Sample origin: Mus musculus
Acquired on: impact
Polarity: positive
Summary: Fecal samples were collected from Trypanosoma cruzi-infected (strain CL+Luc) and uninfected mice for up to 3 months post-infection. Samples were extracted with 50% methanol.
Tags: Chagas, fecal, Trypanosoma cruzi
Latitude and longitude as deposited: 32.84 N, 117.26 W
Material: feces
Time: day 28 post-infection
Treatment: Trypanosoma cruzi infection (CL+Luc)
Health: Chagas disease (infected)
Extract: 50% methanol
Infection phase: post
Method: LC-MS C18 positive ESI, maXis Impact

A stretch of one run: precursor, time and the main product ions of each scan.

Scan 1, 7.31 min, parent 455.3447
[95.0920,32] [107.0925,27] [115.0424,100] [121.1071,20] [133.1080,16] [135.1230,23] [149.1017,21] [149.1379,16] [159.1235,13] [161.1369,14] [165.0978,32] [175.1530,12] [177.0941,12] [191.1096,12] [201.1689,14] [363.2903,20] [439.3618,12] [453.2654,15]

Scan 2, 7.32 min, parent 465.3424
[149.1039,94] [151.0811,36] [165.0575,37] [165.0975,87] [189.1327,28] [294.3206,100] [312.3241,31] [381.2784,47] [382.2770,27] [463.3032,42]

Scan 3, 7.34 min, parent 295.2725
[79.0626,10] [81.0775,17] [95.0909,24] [105.0496,12] [107.0909,19] [109.0686,18] [109.1069,26] [111.0849,11] [121.1063,11] [123.1200,10] [131.0921,16] [137.1007,10] [147.1226,20] [211.1729,28] [223.1733,16] [225.1886,100] [239.2072,41] [253.2227,14]

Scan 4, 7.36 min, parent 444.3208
[95.0903,9] [109.1059,10] [121.1071,8] [123.0504,10] [135.1210,8] [136.0804,21] [149.1014,14] [149.1373,10] [151.0810,37] [161.1369,7] [165.0580,18] [165.0960,100] [166.1002,12] [177.0992,7] [177.1317,7] [182.0860,9] [191.1114,13] [205.1268,10]

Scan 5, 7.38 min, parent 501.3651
[87.0490,2] [95.0928,2] [131.0747,2] [133.1071,2] [147.1214,2] [175.1371,2] [347.2487,2] [467.3147,3] [467.8166,3] [498.3499,3] [499.2840,2] [499.3770,18] [501.3580,100]

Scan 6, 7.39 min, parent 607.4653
[131.0760,2] [165.0962,16] [166.0997,2] [293.2141,3] [337.2383,33] [338.2413,6] [605.3748,2] [605.8776,2] [607.4562,100]

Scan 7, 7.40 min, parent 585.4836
[95.0919,9] [109.1066,7] [121.1067,6] [123.1221,9] [131.0759,8] [135.1223,9] [137.1386,7] [161.1371,6] [217.2002,7] [235.2107,10] [243.2141,8] [253.2206,9] [261.2262,25] [279.2359,100] [280.2392,21] [297.2457,22] [583.3598,15] [583.8617,10]

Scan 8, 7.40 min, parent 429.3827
[137.1017,7] [163.0802,5] [165.0961,100] [166.1005,16] [205.1303,4]

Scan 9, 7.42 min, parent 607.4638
[103.0454,2] [117.0968,5] [131.0782,2] [165.0964,15] [175.1383,3] [177.1325,2] [207.1043,2] [233.1755,2] [256.0955,2] [263.1692,2] [293.2132,4] [306.0774,9] [337.2390,30] [338.2452,6] [405.2164,2] [605.3705,6] [605.8684,2] [607.4549,100]

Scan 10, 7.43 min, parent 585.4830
[103.0445,13] [109.1073,16] [117.0970,19] [121.1062,16] [123.1213,9] [131.0762,9] [137.1385,9] [161.1394,9] [175.1388,14] [243.2153,14] [261.2251,30] [262.2292,10] [279.2360,100] [280.2389,26] [297.2464,24] [477.2668,9] [583.3611,37] [583.8660,13]

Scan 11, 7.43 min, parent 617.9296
[87.0506,25] [103.0443,32] [108.0917,19] [115.0815,21] [117.0969,100] [131.0757,25] [157.1260,22] [175.1371,81] [233.1796,27] [313.2031,18] [347.1748,22] [405.2090,18] [579.3375,21] [591.3971,38] [614.4061,29] [614.9157,19] [615.3974,28] [616.3475,23]

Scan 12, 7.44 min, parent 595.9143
[87.0500,38] [99.0863,27] [103.0437,34] [115.0827,21] [117.0964,81] [157.1112,16] [157.1280,20] [175.1380,100] [193.0696,21] [233.1773,30] [255.1604,18] [361.1868,28] [419.2302,31] [457.3353,26] [477.2769,30] [535.3100,22] [569.3815,21] [593.3480,30]

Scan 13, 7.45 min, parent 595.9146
[87.0509,22] [99.0855,38] [103.0454,38] [117.0967,100] [131.0751,22] [157.1286,45] [175.1382,90] [176.1413,21] [193.0691,23] [233.1781,44] [313.1987,28] [361.1853,27] [419.2249,38] [462.2688,22] [477.2647,35] [535.3073,35] [569.3761,24] [593.3580,31]

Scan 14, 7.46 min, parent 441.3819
[109.1068,21] [121.1070,9] [133.1073,20] [135.1235,9] [147.1220,17] [149.1385,15] [151.0812,10] [161.1367,11] [163.1523,18] [165.0966,100] [171.1261,10] [173.1363,11] [191.1836,12] [201.1684,9] [203.1849,18] [213.1735,9] [215.1838,11] [229.1996,14]

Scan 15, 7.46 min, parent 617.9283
[103.0458,42] [117.0965,100] [131.0745,30] [175.1382,60] [233.1774,28] [321.2399,35] [322.2732,40] [331.2145,25] [347.1703,33] [405.2155,28] [477.9937,26] [540.0117,73] [558.0115,30] [584.3860,33] [591.3891,38] [614.4045,53] [614.9048,48] [616.3467,37]

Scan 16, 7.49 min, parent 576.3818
[103.0461,18] [115.0807,16] [117.0957,27] [131.0776,16] [133.0654,24] [175.1394,28] [202.0587,18] [214.0876,20] [217.2011,20] [235.2082,16] [253.2184,25] [276.0699,100] [285.2455,19] [375.2041,20] [389.2506,19] [433.2483,28] [491.2907,15] [540.8593,15]

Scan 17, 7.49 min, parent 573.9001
[87.0511,27] [99.0887,35] [103.0455,40] [117.0967,98] [161.1398,27] [175.1411,47] [214.0871,30] [235.2117,52] [253.2232,54] [276.0683,100] [313.2021,29] [317.1591,26] [375.2003,35] [433.2494,30] [491.2882,27] [547.8746,35] [549.3303,34] [570.3820,36]

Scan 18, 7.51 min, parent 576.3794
[97.1067,26] [107.0903,30] [117.0965,100] [132.0569,28] [147.1235,41] [175.1355,48] [235.2084,31] [253.2280,66] [255.1535,32] [276.0696,77] [389.2560,39] [433.2357,30] [547.3617,26] [574.4212,31]

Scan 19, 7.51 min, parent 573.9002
[117.0948,59] [133.0932,75] [175.1394,45] [226.0866,50] [233.1820,49] [253.2251,63] [276.0681,100] [375.2050,56] [387.3183,50] [570.3839,53]

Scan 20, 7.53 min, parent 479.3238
[121.1063,1] [147.1240,1] [165.0961,6] [166.0979,1] [187.0417,1] [187.1501,1] [199.1541,1] [201.1702,1] [287.2094,1] [326.1819,1] [327.1976,9] [328.2003,1] [395.2598,10] [396.2589,3] [461.3046,1] [479.3175,100]

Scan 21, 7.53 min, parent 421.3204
[119.0924,6] [121.1063,12] [137.1003,6] [137.1364,8] [145.1065,5] [146.9875,5] [147.1218,10] [161.1405,6] [165.0964,100] [166.0976,11] [185.1373,6] [191.1109,7] [201.1672,12] [203.1091,6] [203.1841,8] [205.1262,10] [215.1892,6] [419.2724,5]

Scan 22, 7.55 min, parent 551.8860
[117.0970,65] [137.1027,46] [233.1795,53] [313.2024,49] [389.2217,100] [447.2539,78] [505.3004,91] [517.2932,61] [525.3450,85] [525.8569,70]

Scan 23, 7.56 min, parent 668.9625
[87.0519,25] [103.0438,19] [117.0966,100] [131.0757,88] [157.1120,28] [175.1399,74] [186.1299,23] [233.1801,52] [313.2039,24] [337.2523,17] [349.2619,16] [371.2403,17] [449.2397,16] [635.4109,25] [635.9116,21] [665.4510,28] [665.9419,28] [666.4966,17]

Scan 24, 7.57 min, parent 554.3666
[99.0844,71] [117.0973,93] [389.2124,72] [447.2515,70] [448.2573,66] [505.2890,92] [517.2925,100] [525.3583,65] [525.8568,85] [552.3770,67]

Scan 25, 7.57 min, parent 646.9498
[87.0507,30] [99.0884,22] [115.0826,32] [117.0958,100] [131.0752,67] [137.1102,21] [157.1277,48] [175.1393,91] [233.1786,83] [261.2347,18] [279.2409,26] [335.2596,31] [389.2504,22] [447.2833,20] [613.4074,49] [613.9087,39] [621.4243,21] [643.8942,25]

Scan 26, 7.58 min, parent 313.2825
[69.0776,22] [81.0765,63] [83.0910,37] [93.0749,30] [95.0920,100] [97.1065,30] [105.0760,21] [107.0910,48] [109.1073,61] [119.0923,36] [121.1063,46] [123.1223,28] [133.1069,51] [135.1221,39] [147.1223,23] [149.1372,40] [161.1378,31] [175.1544,17]

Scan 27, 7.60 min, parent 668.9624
[87.0499,16] [99.0857,14] [103.0449,22] [117.0973,66] [131.0751,13] [157.1253,18] [158.0805,14] [175.1393,49] [233.1799,29] [313.2041,15] [348.2880,100] [389.2552,15] [391.2005,16] [507.2828,13] [565.3246,16] [624.3716,13] [665.4421,24] [666.5010,15]

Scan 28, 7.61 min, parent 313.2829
[79.0601,19] [81.0766,64] [83.0909,32] [93.0760,42] [95.0915,100] [97.1071,31] [105.0764,21] [107.0915,45] [109.1070,66] [119.0913,37] [121.1077,41] [123.1223,19] [133.1064,48] [135.1218,37] [147.1230,41] [149.1378,31] [161.1381,24] [175.1542,22]

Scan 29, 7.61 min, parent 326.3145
[62.0679,11] [69.0759,11] [79.0610,15] [81.0763,26] [83.0913,30] [93.0761,16] [95.0918,33] [97.0713,7] [97.1075,27] [107.0894,11] [109.1070,16] [111.1209,7] [121.1067,33] [123.1213,10] [135.1226,28] [149.1393,10] [308.2989,100] [309.2849,55]

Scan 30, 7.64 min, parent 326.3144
[62.0671,12] [69.0759,12] [79.0615,13] [81.0759,21] [83.0914,32] [93.0745,24] [95.0911,30] [97.1059,20] [107.0912,21] [109.1075,24] [111.0852,9] [121.1073,29] [123.1235,10] [135.1230,28] [149.1389,13] [308.2988,100] [309.2840,56] [326.3095,20]

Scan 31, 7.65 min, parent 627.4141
[99.0871,42] [103.0446,67] [117.0971,100] [175.1382,58] [279.2414,27] [317.1756,23] [331.2149,30] [361.1904,33] [389.2541,22] [419.2303,51] [477.2621,34] [535.3118,51] [536.3156,26] [593.3472,54] [594.3494,24] [598.4014,39] [599.4081,33] [625.3984,29]

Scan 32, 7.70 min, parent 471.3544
[321.2805,35] [322.2808,5] [471.3485,100]

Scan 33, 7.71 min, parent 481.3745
[149.0510,6] [149.1038,5] [167.0592,8] [179.0768,9] [223.0689,38] [224.0699,12] [225.0479,58] [226.0486,11] [281.0545,17] [285.0110,8] [299.0649,67] [300.0672,19] [301.0617,8] [335.2030,4] [355.0696,9] [479.3213,12] [479.3569,8] [481.3689,100]

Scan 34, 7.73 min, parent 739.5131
[86.1030,62] [116.0763,55] [117.0970,16] [120.0861,45] [121.0884,7] [175.1388,8] [233.1704,30] [261.1615,13] [263.1435,96] [264.1471,17] [346.2783,16] [364.2878,16] [459.3616,100] [460.3652,35] [477.3714,15] [624.4400,8] [737.4825,21] [737.9855,12]

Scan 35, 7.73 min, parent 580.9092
[117.0619,56] [117.0950,100] [175.1373,35] [313.2058,30] [389.2279,32] [447.2590,64] [505.2938,26] [554.3875,44] [554.8732,41] [563.3354,33]

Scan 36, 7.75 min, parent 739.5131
[86.1029,70] [116.0762,58] [117.0958,11] [120.0866,66] [121.0875,6] [175.1375,7] [233.1714,30] [261.1631,18] [263.1424,84] [264.1458,21] [336.2906,7] [346.2777,24] [364.2868,21] [459.3614,100] [460.3660,29] [477.3725,12] [737.4855,28] [737.9890,23]

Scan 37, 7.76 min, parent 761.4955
[108.0904,7] [117.0969,22] [157.1277,6] [175.1376,21] [210.0481,6] [233.1803,9] [380.1361,12] [438.1808,12] [447.2934,6] [496.2232,13] [554.2637,9] [664.4332,6] [752.9627,30] [753.4635,29] [753.9650,19] [754.4623,7] [759.4993,95] [761.4842,100]

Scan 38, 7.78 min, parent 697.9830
[87.0506,21] [99.0872,34] [103.0456,28] [108.0909,32] [115.0811,19] [117.0960,87] [131.0752,18] [175.1376,100] [186.1310,28] [215.1515,16] [233.1792,29] [291.2216,25] [331.2160,17] [389.2552,25] [507.2820,32] [623.3602,19] [671.4490,21] [681.4019,20]

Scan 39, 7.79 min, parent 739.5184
[86.1021,19] [99.0868,6] [108.0935,6] [115.0824,5] [116.0765,10] [117.0955,16] [120.0870,19] [133.0904,4] [157.1246,5] [175.1367,13] [233.1739,8] [263.1430,14] [459.3612,17] [460.3658,10] [736.4683,8] [736.9821,6] [737.4857,100] [737.9914,94]

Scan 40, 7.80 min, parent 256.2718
[88.0815,14] [102.0972,14] [107.0892,4] [116.1137,7] [256.2682,100]

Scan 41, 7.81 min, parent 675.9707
[87.0478,21] [99.0871,61] [103.0452,29] [108.0910,37] [115.0788,28] [117.0971,99] [157.1263,24] [175.1369,100] [233.1779,53] [249.1385,23] [291.2218,26] [313.2023,29] [347.1710,18] [389.2587,26] [405.2143,25] [463.2579,27] [637.3770,33] [672.4500,24]

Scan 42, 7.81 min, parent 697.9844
[87.0502,19] [99.0862,19] [103.0443,33] [108.0905,20] [115.0801,32] [117.0967,100] [157.1126,26] [157.1265,29] [175.1386,57] [233.1794,32] [313.2057,16] [389.2543,19] [447.2902,16] [449.2373,18] [565.3277,15] [681.4070,23] [694.4615,28] [694.9696,16]

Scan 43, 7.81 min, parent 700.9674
[87.0500,25] [103.0435,36] [108.0916,28] [115.0786,25] [117.0969,100] [131.0758,33] [157.1103,41] [175.1372,91] [177.1188,25] [184.0767,25] [186.1289,36] [233.1825,35] [313.2032,30] [389.2523,54] [447.2964,30] [507.2837,34] [623.3607,34] [681.3997,37]

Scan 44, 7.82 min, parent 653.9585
[87.0504,40] [99.0870,18] [103.0451,25] [108.0904,34] [117.0969,100] [131.0760,16] [157.1260,25] [175.1379,76] [205.1106,20] [233.1793,34] [313.2019,19] [361.1864,17] [389.2541,21] [419.2281,26] [447.2947,23] [477.2662,17] [535.3049,19] [651.3947,16]

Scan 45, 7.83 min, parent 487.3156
[95.0915,11] [109.1071,7] [123.1224,9] [151.0795,6] [151.1174,5] [154.0685,5] [163.1547,6] [181.0928,7] [191.0752,5] [195.1082,8] [197.0855,100] [198.0880,14] [203.1088,5] [205.0902,7] [208.0766,5] [219.1043,5] [231.1039,7] [237.1144,12]

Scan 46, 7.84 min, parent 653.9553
[87.0507,37] [99.0860,34] [103.0449,39] [108.0920,29] [117.0963,100] [157.1091,46] [157.1264,43] [175.1370,95] [186.1304,36] [233.1781,51] [371.2421,27] [389.2545,34] [447.2913,44] [477.2688,27] [535.3156,39] [593.3490,31] [627.4151,28] [651.3934,56]

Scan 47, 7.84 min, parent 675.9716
[87.0510,44] [99.0868,33] [103.0447,61] [115.0794,32] [117.0980,100] [157.1080,27] [157.1247,25] [175.1375,69] [186.1294,29] [233.1794,48] [313.2086,28] [347.1704,23] [405.2140,30] [447.2952,24] [463.2513,40] [579.3394,34] [637.3858,32] [672.4448,47]

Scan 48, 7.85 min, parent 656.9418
[103.0453,39] [115.0800,25] [117.0972,100] [147.0695,26] [157.1264,30] [175.1384,45] [186.1283,47] [205.1138,26] [361.1895,39] [389.2505,28] [419.2299,47] [447.2970,35] [477.2720,36] [535.3079,25] [593.3539,55] [627.4256,41] [651.3947,42] [655.4183,25]

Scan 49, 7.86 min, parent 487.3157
[95.0928,12] [107.0913,9] [123.1208,6] [135.1236,7] [151.0800,6] [151.1168,6] [169.0880,10] [182.0608,7] [191.0726,6] [195.1077,6] [197.0852,100] [198.0901,14] [231.1046,12] [235.0999,8] [237.1143,7] [484.3620,7] [485.3200,7] [485.3534,8]

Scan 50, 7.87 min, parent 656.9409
[87.0509,38] [99.0856,34] [103.0474,37] [115.0827,31] [117.0961,100] [131.0731,35] [147.0705,40] [157.1283,25] [175.1342,70] [205.1120,25] [233.1776,49] [361.1889,27] [389.2532,49] [419.2320,31] [477.2682,38] [535.3046,54] [593.3578,42] [651.3932,40]

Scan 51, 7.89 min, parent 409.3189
[95.0931,6] [113.0070,10] [123.0877,6] [135.1234,8] [147.1202,8] [149.1008,20] [149.1367,6] [151.0801,100] [152.0838,13] [161.1366,5] [165.0966,7] [169.0340,6] [175.1226,5] [175.1507,5] [189.1318,6] [191.1124,37] [203.1845,7]

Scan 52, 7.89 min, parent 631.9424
[87.0506,32] [103.0451,55] [117.0959,87] [133.0947,26] [157.1315,28] [161.0857,34] [175.1381,70] [233.1776,34] [337.2383,25] [375.2086,30] [389.2578,30] [433.2452,49] [447.2943,27] [491.2856,40] [549.3267,29] [607.3658,36] [628.4229,43] [629.4337,100]

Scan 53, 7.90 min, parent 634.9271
[99.0854,36] [103.0451,44] [115.0807,46] [117.0955,99] [157.1257,79] [175.1378,100] [233.1824,42] [299.1475,32] [313.1964,49] [389.2535,59] [433.2431,62] [491.2772,47] [538.5232,35] [549.3251,52] [605.4136,44] [605.8970,33] [631.4578,67] [632.4522,70]

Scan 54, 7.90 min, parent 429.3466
[95.0923,7] [97.0708,16] [107.0911,5] [109.0705,14] [109.1078,7] [121.1044,6] [131.0903,6] [133.1060,7] [147.1203,7] [149.1013,100] [149.1362,5] [150.1063,12] [151.0801,52] [153.0622,6] [189.1324,19] [191.1089,8] [205.1275,5] [427.2984,9]

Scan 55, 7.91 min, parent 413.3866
[121.1065,7] [135.1239,4] [149.1009,100] [150.1053,8] [151.0791,34] [163.1166,5] [174.1088,9] [175.1134,10] [189.1325,49] [190.1345,5] [191.1113,8] [203.1499,6] [205.1252,6]

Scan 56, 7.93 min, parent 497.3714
[89.0650,34] [133.0921,36] [187.0739,32] [239.1531,85] [283.1812,36] [495.3520,100]

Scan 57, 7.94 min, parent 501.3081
[499.3418,100]

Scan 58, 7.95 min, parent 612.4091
[87.0505,42] [115.0821,60] [117.0579,38] [117.0961,63] [140.0731,43] [157.1068,51] [175.1352,38] [261.2244,47] [279.2355,100] [334.2165,43] [389.2173,51] [389.2557,50] [505.3002,68] [563.3423,47] [583.3888,55] [609.3535,76] [609.4180,45] [610.3585,65]

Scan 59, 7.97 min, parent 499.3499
[133.0895,8] [481.3351,20] [482.3340,8] [483.3528,9] [484.3489,6] [496.3483,11] [497.3630,100]

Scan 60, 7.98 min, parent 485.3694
[321.2794,28] [322.2859,6] [399.3257,5] [482.2592,6] [482.3699,14] [483.3814,100]

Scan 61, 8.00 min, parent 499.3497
[133.0917,16] [332.1043,11] [372.2167,14] [481.3332,10] [496.3633,11] [497.2065,10] [497.3604,100]

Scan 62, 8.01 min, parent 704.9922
[99.0875,26] [103.0448,29] [108.0902,23] [115.0803,20] [117.0968,100] [157.1082,21] [157.1279,30] [175.1396,72] [184.0783,24] [186.1294,30] [233.1798,28] [347.1753,21] [389.2549,26] [447.2909,22] [521.2950,25] [637.3773,26] [695.4152,24] [701.4693,40]

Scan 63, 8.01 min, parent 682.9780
[99.0857,27] [103.0450,33] [108.0927,25] [115.0805,32] [117.0967,100] [157.1263,38] [175.1372,76] [186.1294,24] [233.1788,47] [361.1827,23] [389.2529,30] [419.2267,27] [447.2969,30] [477.2652,23] [535.3121,27] [593.3524,23] [651.3937,28] [679.4564,28]

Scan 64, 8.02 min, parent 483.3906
[187.0422,10] [194.1332,8] [321.2808,33] [322.2860,7] [395.2965,6] [399.3248,8] [451.3587,4] [453.3724,35] [454.3765,12] [465.3805,4] [480.3256,8] [481.2718,12] [481.3657,100]

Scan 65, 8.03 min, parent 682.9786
[103.0445,35] [115.0788,34] [117.0972,100] [157.1085,45] [157.1281,35] [175.1392,90] [233.1787,82] [361.1847,28] [389.2544,29] [419.2279,33] [477.2678,41] [535.3112,37] [593.3589,32] [651.3975,48] [679.4620,43] [679.5042,29] [680.4612,28] [681.4728,33]

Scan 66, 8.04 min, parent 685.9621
[99.0857,19] [103.0459,25] [117.0960,100] [131.0763,37] [133.0907,24] [157.1105,18] [157.1293,38] [175.1383,53] [233.1783,33] [361.1872,25] [389.2554,25] [447.2970,24] [477.2700,25] [505.3323,17] [593.3485,36] [651.3948,44] [683.4986,20] [684.4262,23]

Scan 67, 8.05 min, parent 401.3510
[81.0765,7] [95.0916,9] [97.0709,61] [109.0706,100] [109.1078,7] [110.0742,9] [121.1072,8] [123.0859,17] [133.1071,8] [135.1226,9] [147.1219,9] [149.1380,8] [159.1226,9] [161.1382,7] [177.1324,8] [299.2407,16] [365.3236,8] [383.3348,27]

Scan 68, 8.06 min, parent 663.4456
[87.0502,26] [99.0874,25] [103.0436,31] [108.0931,30] [115.0809,30] [117.0977,42] [175.1361,100] [233.1774,26] [389.2554,21] [405.2508,21] [433.2513,22] [447.2937,27] [549.3243,24] [607.3731,22] [634.4343,21] [660.4302,22] [661.3786,27] [661.4592,69]

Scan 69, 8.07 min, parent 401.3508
[81.0766,8] [95.0916,9] [97.0708,62] [109.0706,100] [110.0741,8] [121.1067,9] [123.0860,18] [133.1067,8] [135.1220,10] [147.1223,9] [149.1378,8] [159.1221,7] [161.1378,7] [177.1329,9] [299.2414,14] [365.3232,8] [383.3344,23] [401.3448,32]

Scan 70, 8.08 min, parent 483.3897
[453.3784,3] [481.3158,4] [481.3682,67] [483.3828,100]

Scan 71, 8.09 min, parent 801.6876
[97.0713,4] [117.0959,11] [157.1274,5] [175.1385,8] [233.1780,5] [383.3365,12] [384.3362,4] [401.3452,100] [402.3487,36] [403.3515,6] [538.5250,6]

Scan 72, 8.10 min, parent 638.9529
[87.0513,27] [117.0965,100] [157.1243,28] [175.1366,73] [331.1751,26] [389.2177,28] [389.2552,39] [393.0886,29] [447.2583,33] [505.2974,50] [563.3370,37] [581.2470,36] [612.4283,36] [612.9188,65] [621.3932,45] [635.4200,31] [636.0662,27] [637.3153,32]

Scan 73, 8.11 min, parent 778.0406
[99.0849,22] [103.0461,22] [108.0924,18] [115.0812,33] [117.0961,100] [131.0766,16] [157.1082,25] [157.1274,22] [166.1338,18] [175.1376,97] [186.1321,17] [233.1790,46] [319.1370,15] [447.2916,18] [493.2710,27] [667.3832,21] [725.4254,17] [774.5157,28]

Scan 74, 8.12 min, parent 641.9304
[99.0859,5] [108.0934,3] [115.0830,3] [117.0967,13] [133.0918,3] [175.1370,7] [233.1816,4] [255.1641,2] [331.1771,2] [331.2108,3] [389.2131,4] [389.2513,3] [447.2522,5] [505.3096,5] [612.4099,5] [613.4182,4] [621.3844,4] [641.9225,100]
